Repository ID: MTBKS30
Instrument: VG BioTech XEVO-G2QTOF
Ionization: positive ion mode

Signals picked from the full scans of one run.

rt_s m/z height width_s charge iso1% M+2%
257 510.212 2.0e3 2 1 32 -
257 609.283 8.0e2 1 - - -
258 339.106 1.1e3 3 - - -
258 459.316 1.1e3 1 - - -
258 374.231 6.5e2 1 - - -
258 437.270 6.3e2 1 - - -
258 562.194 1.2e3 3 - - -
258 151.110 6.3e2 1 - - -
258 611.290 7.6e2 1 - - -
258 303.128 7.4e2 1 - - -
258 594.305 7.3e2 2 - - -
258 197.080 6.2e2 2 - - -
258 528.226 1.6e3 2 - - -
258 526.206 8.4e2 1 1 46 -
258 327.230 1.3e3 1 - - -
258 606.259 9.0e2 1 - - -
258 253.182 8.2e2 1 - - -
258 963.257 6.0e2 2 - - -
258 254.155 9.4e2 4 - - -
258 406.205 7.9e2 1 - - -
258 236.144 6.4e2 2 - - -
258 466.183 6.4e2 2 - - -
259 528.214 1.1e3 1 1 30 -
259 236.141 7.5e2 2 - - -
259 590.269 6.7e2 2 1 37 -
259 503.261 1.4e3 1 1 36 -
259 390.286 7.8e2 2 - - -
259 253.179 7.4e2 2 - - -
259 528.233 6.7e2 2 - - -
259 303.122 1.7e3 1 - - -
259 485.258 1.1e3 2 - - -
259 467.235 7.2e2 2 - - -
259 267.175 8.7e2 2 - - -
259 611.324 7.5e2 2 - - -
259 503.269 9.8e2 1 - - -
259 339.110 6.1e2 1 - - -
259 609.298 1.6e3 1 - - -
259 503.253 8.6e2 1 - - -
259 595.159 8.0e2 2 - - -
259 622.275 7.4e2 3 - - -
260 401.162 1.5e3 1 - - -
260 611.303 9.5e2 1 1 54 -
260 441.292 7.3e2 1 - - -
260 471.271 6.1e2 2 - - -
260 453.266 1.5e3 1 - - -
260 526.203 8.8e2 1 - - -
260 1185.390 5.8e2 2 1 50 -
260 467.240 5.8e2 1 - - -
260 607.278 1.3e3 1 - - -
260 267.179 9.3e2 1 - - -
260 640.277 5.8e2 1 - - -
260 611.313 9.0e2 1 - - -
260 205.088 9.3e2 1 - - -
260 435.254 9.7e2 2 - - -
260 469.252 5.7e2 1 1 32 -
260 714.269 5.9e2 2 - - -
261 625.298 1.9e3 1 - - -
261 640.289 9.0e2 1 - - -
261 603.349 1.8e3 1 - - -
261 404.190 1.7e3 3 - - -
261 592.301 1.7e3 1 - - -
261 640.267 7.7e2 1 - - -
261 287.051 7.4e2 1 - - -
261 609.292 9.6e2 1 - - -
261 603.333 8.4e2 1 - - -
261 339.107 1.0e3 4 - - -
261 345.244 8.4e2 1 - - -
261 607.277 8.8e2 1 - - -
261 219.173 8.3e2 3 - - -
261 987.493 1.9e3 1 - - -
261 503.264 7.3e2 2 - - -
261 435.246 6.9e2 1 - - -
262 604.363 9.9e2 1 - - -
262 169.086 1.7e3 5 - - -
262 988.488 1.3e3 2 - - -
262 640.278 1.1e3 1 - - -
262 475.217 1.6e3 4 - - -
262 137.096 1.4e3 2 - - -
262 459.307 1.2e3 1 - - -
262 345.242 1.1e3 1 - - -
262 187.061 9.2e2 1 - - -
262 213.078 6.2e2 1 - - -
262 807.419 7.6e2 2 1 43 -
262 149.132 6.6e2 3 - - -
262 195.175 5.7e2 2 - - -
262 287.055 1.6e3 3 - - -
262 585.234 1.6e3 3 - - -
262 487.270 9.2e2 2 - - -
262 416.263 9.1e2 3 - - -
262 345.138 8.0e2 1 - - -
262 314.140 2.0e3 3 1 25 -
262 988.469 1.3e3 2 1 38 -
262 459.314 1.1e3 2 1 27 -
262 309.222 8.7e2 2 - - -
262 201.163 7.0e2 3 - - -
262 145.051 6.3e2 2 - - -
262 526.209 6.0e2 2 - - -
262 327.232 1.9e3 3 - - -
262 173.133 8.7e2 3 - - -
262 345.134 7.5e2 1 - - -
262 405.135 7.1e2 1 - - -
262 323.256 6.9e2 2 - - -
262 807.404 6.5e2 1 - - -
262 592.204 1.6e3 2 1 31 -
262 192.147 1.5e3 3 - - -
262 442.305 1.1e3 2 - - -
262 305.247 1.0e3 3 - - -
262 469.260 9.0e2 4 - - -
262 963.267 7.9e2 3 1 30 -
262 210.157 7.8e2 4 - - -
262 195.066 7.3e2 2 - - -
262 586.238 6.5e2 2 - - -
263 585.242 1.2e3 2 - - -
263 205.071 9.0e2 3 - - -
263 585.342 7.1e2 3 - - -
263 213.075 7.0e2 1 - - -
263 576.273 6.6e2 2 - - -
263 988.503 1.1e3 1 - - -
263 625.280 7.0e2 1 - - -
263 989.492 5.9e2 2 - - -
263 934.267 9.4e2 2 - - -
263 564.203 8.5e2 2 - - -
263 449.106 7.3e2 2 - - -
263 225.152 6.9e2 1 - - -
263 405.287 1.0e3 1 - - -
263 624.267 8.9e2 1 - - -
263 345.245 7.6e2 2 - - -
263 563.183 1.7e3 1 - - -
263 604.351 6.0e2 2 - - -
263 213.080 5.7e2 1 - - -
263 405.277 8.6e2 2 - - -
263 345.138 7.2e2 1 - - -
263 475.223 7.5e2 3 - - -
263 345.240 7.5e2 1 - - -
263 564.209 6.1e2 1 - - -
264 628.309 1.4e3 1 - - -
264 825.431 6.8e2 1 - - -
264 464.213 6.1e2 1 - - -
264 487.278 6.0e2 1 - - -
264 988.486 7.6e2 1 - - -
264 987.448 6.3e2 1 - - -
264 621.352 6.2e2 1 - - -
264 628.282 8.3e2 1 - - -
264 423.288 1.0e3 5 - - -
264 287.061 8.1e2 1 - - -
264 267.179 6.7e2 2 - - -
264 642.300 5.8e2 1 - - -
264 621.370 1.1e3 1 - - -
264 593.291 8.2e2 2 - - -
264 219.173 7.5e2 2 - - -
264 285.183 5.9e2 3 - - -
264 483.239 1.0e3 2 1 32 -
264 257.190 1.2e3 2 - - -
264 239.180 1.2e3 3 1 17 -
264 441.299 1.1e3 2 - - -
264 593.300 7.4e2 2 - - -
264 285.189 5.9e2 1 - - -
265 610.309 1.0e3 2 - - -
265 267.175 6.6e2 3 - - -
265 457.205 7.4e2 2 - - -
265 235.169 6.2e2 1 - - -
265 371.203 9.7e2 1 1 17 -
265 625.293 9.4e2 3 - - -
265 267.171 6.2e2 1 - - -
265 201.164 6.4e2 2 - - -
265 199.061 5.9e2 1 - - -
265 608.277 1.9e3 0 - - -
265 339.107 1.2e3 3 - - -
265 483.230 6.9e2 2 - - -
265 633.329 6.4e2 2 - - -
265 610.300 1.3e3 1 - - -
265 738.350 1.2e3 2 1 33 -
266 405.281 6.4e2 1 - - -
266 576.274 1.1e3 3 - - -
266 843.439 7.7e2 2 - - -
266 397.220 5.9e2 2 - - -
266 594.309 5.9e2 1 - - -
266 753.320 8.7e2 1 1 60 -
266 622.268 8.2e2 3 - - -
266 576.270 1.0e3 1 - - -
266 235.172 7.9e2 2 - - -
266 627.292 7.6e2 1 - - -
266 368.161 6.1e2 2 - - -
267 604.258 1.5e3 3 - - -
267 441.305 7.7e2 1 - - -
267 416.268 6.3e2 1 - - -
267 371.207 1.8e3 3 - - -
267 640.283 1.1e3 3 - - -
267 753.331 5.9e2 1 - - -
267 588.264 7.0e2 2 - - -
267 207.137 7.4e2 4 - - -
267 963.280 1.0e3 3 - - -
268 1169.377 7.2e2 2 - - -
268 611.303 6.9e2 1 1 48 -
268 640.270 7.9e2 2 - - -
268 210.154 6.3e2 1 - - -
268 964.284 6.0e2 1 - - -
268 439.286 6.9e2 3 - - -
268 604.264 7.4e2 1 - - -
269 609.275 8.2e2 1 - - -
